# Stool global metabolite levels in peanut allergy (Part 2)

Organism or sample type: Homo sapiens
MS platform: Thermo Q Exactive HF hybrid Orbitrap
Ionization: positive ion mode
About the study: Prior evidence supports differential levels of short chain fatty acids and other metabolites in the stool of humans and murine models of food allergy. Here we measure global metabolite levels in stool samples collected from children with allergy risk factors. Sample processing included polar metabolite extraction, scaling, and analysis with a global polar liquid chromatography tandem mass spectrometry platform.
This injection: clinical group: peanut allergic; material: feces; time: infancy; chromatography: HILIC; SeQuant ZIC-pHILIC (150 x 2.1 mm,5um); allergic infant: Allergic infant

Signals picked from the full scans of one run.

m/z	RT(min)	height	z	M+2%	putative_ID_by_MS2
261.1456	7.69	1.0e6	1	-
169.0977	7.69	8.0e5	-	-
84.0451	7.72	1.3e6	-	-
130.0502	7.74	5.1e7	1	-
261.1433	7.74	1.1e6	1	-
152.0571	7.77	1.6e6	-	-
171.0769	7.77	1.3e6	1	-	C7H11N2O3+
141.0660	7.80	1.7e8	1	-
132.0751	7.80	2.3e6	-	-
248.0948	7.80	1.2e6	1	-
268.1048	7.80	1.1e6	1	15	2'-Deoxyguanosine, C10H13N5O4 [M+H]+
142.0634	7.80	8.4e5	-	-
247.0926	7.82	3.8e7	1	-
123.0557	7.82	1.1e7	1	-
162.0762	7.85	5.5e7	1	-
204.0871	7.85	3.2e6	1	-
217.1181	7.85	1.3e6	-	-
165.0761	7.85	1.2e6	-	-	C6H13O5+
268.1029	7.85	9.6e5	1	17	2'-Deoxyguanosine, C10H13N5O4 [M+H]+
187.0580	7.89	1.4e7	1	-
129.0550	7.89	1.1e7	1	-
147.0654	7.89	9.4e6	1	-
182.1027	7.89	9.2e6	1	-
101.0603	7.89	5.9e6	-	-
186.1130	7.89	1.6e6	1	9
296.1690	7.89	1.1e6	1	-
173.0926	7.89	9.0e5	-	-
112.0510	7.94	4.4e7	1	-
134.0327	7.94	1.7e6	-	-
223.0941	7.97	4.2e6	1	-	C8H11N6O2+
318.1898	7.97	1.3e6	1	71
296.1714	7.97	1.2e6	1	-
118.1095	7.97	8.4e5	-	-
86.0971	8.00	6.6e7	1	-
318.1921	8.00	1.4e6	1	-
211.0697	8.00	1.3e6	1	-
69.0707	8.00	1.1e6	1	-
320.1802	8.00	1.1e6	1	-
132.1310	8.00	8.8e5	-	-
189.0872	8.03	2.5e7	1	-
132.0751	8.03	2.8e6	-	-
212.1120	8.03	8.4e5	-	-
118.0632	8.03	8.3e5	-	-
139.1192	8.05	2.9e7	-	-
92.1109	8.05	2.2e6	-	-
211.0689	8.05	1.4e6	1	-
140.0685	8.05	1.0e6	-	-
326.1792	8.05	8.3e5	1	-
118.0867	8.09	1.8e8	1	-
132.1296	8.09	2.9e6	3	-
212.1136	8.12	1.1e6	1	-
118.1097	8.12	9.7e5	-	-
227.0630	8.14	8.4e5	-	-
205.0825	8.20	6.7e6	1	-
144.0658	8.20	6.5e6	1	3
161.0923	8.23	2.9e8	1	-	C6H13N2O3+
175.0717	8.23	1.0e6	-	-
114.0555	8.23	8.6e5	-	-
150.0585	8.25	1.6e8	1	4
88.0764	8.25	6.1e7	1	-
156.0724	8.25	2.5e7	-	-
183.0743	8.25	1.2e7	1	-
133.0321	8.25	1.0e7	-	-
321.1763	8.25	3.2e6	1	-
139.0506	8.25	1.9e6	-	-
104.0535	8.25	1.9e6	-	-
161.1292	8.25	1.3e6	1	-
147.0768	8.25	1.3e6	-	-
162.0894	8.25	9.3e5	-	-
205.0973	8.28	3.3e7	-	-	C11H13N2O2+
188.0709	8.28	4.6e6	-	-
161.0545	8.28	1.1e6	-	-
191.0557	8.31	8.5e5	-	-
191.0551	8.33	9.7e5	-	-
206.1009	8.36	1.5e6	1	-
114.0555	8.36	1.3e6	-	-
174.0764	8.38	3.4e6	1	-	C7H12NO4+
187.0370	8.38	2.4e6	1	-
164.0920	8.38	1.1e6	-	-
558.2490	8.38	8.6e5	1	-
157.0611	8.40	1.6e8	1	-
382.1816	8.40	2.6e6	1	4
111.0558	8.43	3.1e6	1	-	C5H7N2O+
246.1087	8.46	3.9e7	1	1	C9H16N3O5+
398.1649	8.46	2.7e6	1	-	C15H28NO11+
145.0612	8.46	1.7e6	1	-	C5H9N2O3+
415.1909	8.46	1.6e6	1	-	C15H31N2O11+
173.0426	8.46	1.0e6	-	-
126.0553	8.46	8.1e5	-	-
420.1477	8.49	5.5e6	1	2
236.1133	8.49	3.3e6	1	-
247.1112	8.49	1.3e6	1	-
218.1028	8.49	1.3e6	1	-
260.1598	8.49	1.0e6	-	-
415.1939	8.52	1.4e6	1	-	C15H31N2O11+
148.0607	8.55	9.0e6	1	-
222.0975	8.58	1.2e8	1	-
204.0870	8.58	9.8e7	1	-
217.1188	8.58	3.1e6	1	-
465.1707	8.58	2.7e6	1	4
168.0660	8.58	1.2e6	1	-
191.1030	8.58	9.3e5	-	-
244.0795	8.60	3.3e7	1	-
186.0764	8.60	1.6e7	1	-
261.1448	8.60	1.5e7	1	1
138.0552	8.60	9.5e6	1	-	C7H8NO2+
465.1686	8.60	2.4e6	1	4
260.1610	8.60	2.0e6	1	-
126.0554	8.60	1.0e6	1	-
178.1077	8.63	4.6e7	1	-
190.0825	8.63	1.7e7	1	-
187.1081	8.63	6.8e6	1	-
153.0411	8.63	2.2e6	1	-
212.0648	8.63	2.1e6	-	-
131.0456	8.63	1.8e6	-	-
194.0486	8.63	1.3e6	-	-
245.0820	8.63	8.2e5	-	-
173.0561	8.66	2.0e6	1	-
200.0899	8.68	8.3e5	-	-
285.0906	8.70	3.2e6	1	2
212.0954	8.73	1.6e7	-	-
175.0717	8.73	7.4e6	1	-
204.1343	8.73	1.9e6	1	3
235.1809	8.76	3.6e6	-	-	C14H23N2O+
127.0506	8.76	2.2e6	-	-
225.1195	8.76	1.6e6	2	-
177.0873	8.82	3.1e7	1	1
199.0694	8.82	2.4e6	1	-	C6H12N2NaO4+
203.1034	8.82	8.5e5	-	-
148.0971	8.84	6.5e6	1	-
152.0570	8.84	4.5e6	1	-
198.1242	8.84	1.6e6	1	-
203.1396	8.84	1.0e6	-	-
174.0391	8.84	8.9e5	-	-
104.0712	8.89	1.6e7	1	-
351.1752	8.96	1.9e6	1	-
130.0600	8.96	1.9e6	1	-
170.0929	8.96	1.2e6	1	-
206.1026	8.96	1.2e6	-	-
339.1774	8.98	1.8e6	-	-
84.0815	9.01	1.3e7	-	-
131.0839	9.01	7.8e5	-	-
130.0865	9.03	4.1e8	1	-
118.0632	9.03	3.1e6	-	-
118.1112	9.03	8.5e5	-	-
130.1131	9.08	2.2e6	1	-
300.3395	9.08	8.9e5	-	-
118.0866	9.10	7.2e8	1	-
72.0816	9.10	4.6e7	1	-
119.0839	9.10	1.6e6	1	-
124.1004	9.13	1.1e7	-	-
277.0898	9.13	4.9e6	1	-
339.1753	9.13	2.2e6	1	-
130.0604	9.13	1.0e6	-	-
118.0632	9.15	3.8e6	1	-
146.0816	9.15	2.2e6	1	-	C6H12NO3+
212.0959	9.15	2.1e6	-	-
372.1851	9.15	8.1e5	1	-
118.1097	9.17	3.7e6	1	-
272.1330	9.17	1.2e6	1	-
372.1885	9.17	7.9e5	1	-
246.1086	9.20	1.2e7	1	-
133.0612	9.20	2.2e6	-	-
272.1350	9.20	1.0e6	1	-
118.0745	9.20	8.9e5	-	-
291.1173	9.23	9.1e5	1	-	C11H19N2O7+
337.1615	9.28	1.4e6	-	-
301.0841	9.28	1.2e6	1	-
291.1197	9.28	8.4e5	-	-	C11H19N2O7+
279.1010	9.31	8.9e7	1	1
116.0576	9.31	1.0e6	-	-
116.0933	9.33	6.7e6	1	-
116.0483	9.33	6.7e6	-	-
280.1033	9.33	3.0e6	1	4
198.1974	9.33	8.0e5	-	-
301.0821	9.36	9.2e5	-	-
116.0259	9.36	8.6e5	-	-
116.0941	9.38	7.7e6	1	-
116.0582	9.38	1.4e6	-	-
232.1363	9.38	1.1e6	-	-
116.0849	9.38	9.7e5	-	-
231.1341	9.41	3.5e7	1	-
203.1395	9.41	4.5e6	1	-
117.0683	9.41	3.6e6	-	-
115.7746	9.41	1.6e6	-	-
116.3687	9.41	1.2e6	-	-
116.0710	9.44	1.4e9	1	-
70.0659	9.44	2.6e7	1	-
122.0847	9.44	2.1e7	-	-
116.0482	9.51	8.0e6	1	-
211.1061	9.51	9.0e5	-	-
116.0939	9.53	7.8e6	1	-
300.3423	9.53	1.1e6	-	-
189.1237	9.55	1.3e7	1	-
116.0487	9.55	4.0e6	-	-
241.1554	9.55	1.4e6	1	-	C12H21N2O3+
241.1537	9.58	1.3e6	1	-	C12H21N2O3+
182.0814	9.63	2.4e7	1	-
130.0867	9.63	1.3e6	-	-
192.1089	9.65	1.8e6	-	-
116.0488	9.68	2.2e6	-	-
337.1595	9.73	2.2e6	-	-
247.1291	9.73	1.7e6	1	-
229.1549	9.75	6.5e6	1	-	C11H21N2O3+
235.1808	9.77	1.9e6	-	-	C14H23N2O+
180.0692	9.77	1.2e6	1	-
204.0869	9.79	4.1e7	1	-
222.0974	9.79	2.6e7	1	-
212.0953	9.79	1.1e7	1	-
186.0764	9.79	3.6e6	1	-	C8H12NO4+
138.0553	9.79	2.5e6	1	-
116.0491	9.79	1.3e6	-	-
244.0793	9.82	3.9e6	1	-
146.1490	9.86	3.3e6	-	-
162.0751	9.86	8.3e5	-	-
162.1126	9.91	1.8e8	1	-	C7H16NO3+
146.0867	9.91	2.7e6	-	-
146.0847	9.91	2.4e6	-	-
148.0425	9.91	1.1e6	-	-
146.1503	9.93	5.1e6	1	-
146.0996	9.93	1.2e6	-	-
160.1334	9.96	1.2e7	1	-
87.0447	9.96	1.9e6	-	-
146.1177	9.98	1.2e9	1	-	C7H16NO2+
406.1305	9.98	9.9e5	1	-
162.1494	9.98	8.7e5	-	-
147.1152	10.01	2.6e6	1	12
406.1342	10.01	1.2e6	1	-
145.6990	10.01	8.9e5	-	-
146.0854	10.03	6.2e6	1	-
300.3425	10.03	1.4e6	-	-
183.0868	10.03	1.3e6	-	-
166.0535	10.06	8.6e6	1	-
384.1488	10.06	8.0e5	1	-
175.1079	10.09	4.9e7	1	-
144.1023	10.09	4.4e6	1	-
351.1253	10.09	3.6e6	1	-
146.1502	10.11	3.1e6	-	-
146.0866	10.11	2.7e6	-	-
147.0225	10.14	1.4e6	-	-
192.0871	10.14	1.1e6	-	-
134.0814	10.16	1.1e7	1	-
148.0969	10.21	4.4e7	1	-
146.0871	10.21	9.4e5	-	-
104.0712	10.23	9.3e7	1	-
140.0344	10.25	6.9e6	1	-
130.0866	10.25	3.0e6	1	-
212.0953	10.27	1.4e7	1	1
131.0455	10.27	3.1e6	1	-
168.0773	10.29	1.2e6	1	-
117.0745	10.32	2.3e6	1	-
139.0183	10.32	1.0e6	-	-
130.1595	10.32	9.3e5	-	-
310.1134	10.45	3.3e6	1	2	C11H20NO9+
176.0923	10.45	1.4e6	1	-
224.1131	10.48	1.4e7	1	-
90.0711	10.50	8.8e5	1	-
90.0557	10.54	1.5e8	1	-
351.1587	10.56	5.9e6	1	1
153.0410	10.63	5.0e6	-	-
233.1135	10.63	4.3e6	1	-
206.1026	10.63	8.5e5	-	-	C8H16NO5+
134.0817	10.65	7.8e5	-	-
203.1394	10.69	2.0e7	1	-
206.1029	10.69	1.2e6	1	-	C8H16NO5+
205.0686	10.71	1.1e7	1	-
235.1808	10.71	3.5e6	-	-	C14H23N2O+
183.0868	10.71	1.8e6	-	-
191.1031	10.71	1.7e6	1	-
174.0879	10.71	1.0e6	-	-
252.1072	10.71	8.0e5	1	-
162.1129	10.74	2.2e6	-	-
190.0715	10.74	1.9e6	-	-
229.0799	10.74	1.8e6	1	-
252.1086	10.74	8.5e5	1	-
203.0530	10.81	7.5e6	1	-
198.0976	10.81	3.7e6	1	-
406.1313	10.81	1.0e6	1	-
114.0919	10.83	9.3e5	-	-
219.1344	10.87	2.7e6	1	-
120.0659	10.89	1.4e8	1	-
102.0555	10.89	1.1e7	1	-
125.0763	10.89	7.2e6	-	-
178.0590	10.89	6.0e6	1	-
74.0608	10.89	3.0e6	1	-
156.0770	10.96	1.9e8	1	-
110.0718	10.96	1.2e7	1	-
164.0538	10.96	1.3e6	1	-
131.0456	10.96	1.2e6	-	-
157.0743	10.96	1.2e6	1	-
83.0611	10.96	8.6e5	-	-
165.0884	10.98	2.1e7	-	-
132.0660	10.98	1.1e7	1	-
128.0710	10.98	2.0e6	-	-
174.0513	10.98	1.5e6	-	-
164.0920	11.01	2.9e8	1	1
191.0777	11.01	8.1e6	1	-
146.0815	11.01	3.8e6	-	-
100.0763	11.01	1.4e6	-	-
131.0456	11.01	1.4e6	-	-
258.1091	11.04	8.6e5	1	-	C8H21NO6P+
213.0602	11.04	8.3e5	-	-
150.0764	11.06	5.0e6	1	-
258.1111	11.06	9.2e5	1	-	C8H21NO6P+
186.0741	11.08	1.9e6	-	-
220.0822	11.10	1.8e6	1	-	C8H14NO6+
132.0770	11.13	6.9e7	1	-
90.0713	11.13	2.1e6	1	-
90.0557	11.17	3.3e8	1	-
264.1191	11.17	9.3e7	1	-
279.1177	11.20	1.7e6	-	-
90.0403	11.22	2.1e6	1	-
94.0627	11.22	2.1e6	-	-
230.0967	11.22	8.5e5	1	-
90.0704	11.22	8.4e5	-	-
91.0526	11.22	8.2e5	-	-
129.0662	11.24	8.8e6	1	-
90.0710	11.24	1.8e6	-	-
349.1090	11.24	8.5e5	1	-
90.0408	11.26	1.4e6	-	-
229.1304	11.26	8.6e5	1	-
217.1299	11.32	4.8e6	1	-
295.0958	11.32	2.9e6	1	4	C10H19N2O6S+
279.1189	11.36	6.1e6	1	-
215.0702	11.36	1.1e6	1	-
212.0534	11.38	6.1e6	-	-
190.0712	11.40	9.2e7	1	-
172.0607	11.40	5.0e6	1	-
90.0714	11.40	7.8e5	-	-
126.0223	11.43	2.8e7	1	2
143.0490	11.43	1.2e6	-	-
120.0659	11.48	2.3e7	1	-
256.0918	11.48	1.0e6	1	-	C10H14N3O5+
148.0043	11.48	8.8e5	-	-
147.0767	11.50	7.2e7	1	-
219.0979	11.50	7.0e6	1	-
235.1808	11.50	3.0e6	-	-	C14H23N2O+
256.0936	11.50	1.2e6	1	-	C10H14N3O5+
169.0588	11.50	9.4e5	-	-
139.0184	11.50	8.0e5	-	-
189.1237	11.52	5.9e7	1	-
203.0529	11.52	1.0e7	-	-
198.0976	11.52	7.6e6	1	-
225.1236	11.54	3.4e7	1	-
132.1023	11.54	2.2e6	1	-
175.0719	11.61	1.3e6	-	-
148.0606	11.71	4.5e8	1	1
175.1079	11.71	6.1e7	1	-
130.0502	11.71	3.7e7	1	-
84.0451	11.71	1.5e7	1	-
102.0555	11.71	1.0e7	1	-
154.0745	11.71	2.5e6	-	-
169.1340	11.71	9.3e5	1	-
149.0581	11.71	9.1e5	1	-
264.1192	11.77	1.7e8	1	-
148.0288	11.77	1.8e6	1	-
249.1091	11.77	9.7e5	1	-
148.0936	11.79	1.6e6	1	-
118.1098	11.82	1.2e6	-	-
104.0712	11.89	1.7e8	1	-
87.0448	11.89	1.8e7	1	-
86.0608	11.89	1.5e7	1	-
434.1878	11.89	2.5e6	1	8
69.0343	11.89	9.6e5	-	-
300.3386	11.89	9.2e5	-	-
118.0867	11.91	3.2e8	1	-
101.0603	11.97	3.1e7	1	-
100.0763	11.97	2.1e7	1	-
134.0450	11.99	8.6e7	1	-
88.0400	11.99	3.2e6	-	-
118.0638	11.99	1.3e6	-	-
176.0556	12.02	3.6e7	1	-
489.1797	12.02	8.1e5	1	-
158.0452	12.04	4.5e6	1	-
266.1224	12.04	1.1e6	1	-
266.1245	12.04	1.0e6	1	-
300.3391	12.04	8.7e5	-	-
148.0970	12.07	1.5e7	-	-
310.1118	12.07	8.4e5	1	-
76.0401	12.10	4.5e7	1	-
198.0379	12.10	9.5e5	-	-
106.0504	12.12	1.8e7	1	-
118.0619	12.15	9.2e6	1	-
230.1866	12.17	4.9e7	1	-
511.1643	12.19	6.0e6	1	2
134.0814	12.22	8.4e6	1	-
489.1837	12.22	2.0e6	-	-
164.0921	12.24	3.4e6	-	-
146.1180	12.24	1.5e6	-	-
176.1463	12.24	8.9e5	1	-
176.1033	12.27	2.2e8	1	-
159.0767	12.27	4.0e7	1	-
177.1005	12.30	1.6e6	1	-
176.1451	12.30	9.8e5	1	-
113.0715	12.33	3.0e6	-	-
506.2090	12.36	1.3e7	1	2
198.0852	12.36	6.3e6	1	-
205.0823	12.36	1.6e6	1	-	Glutamylglycine, C7H12N2O5 [M+H]+
507.2102	12.39	1.0e6	-	-
176.0608	12.39	8.6e5	-	-
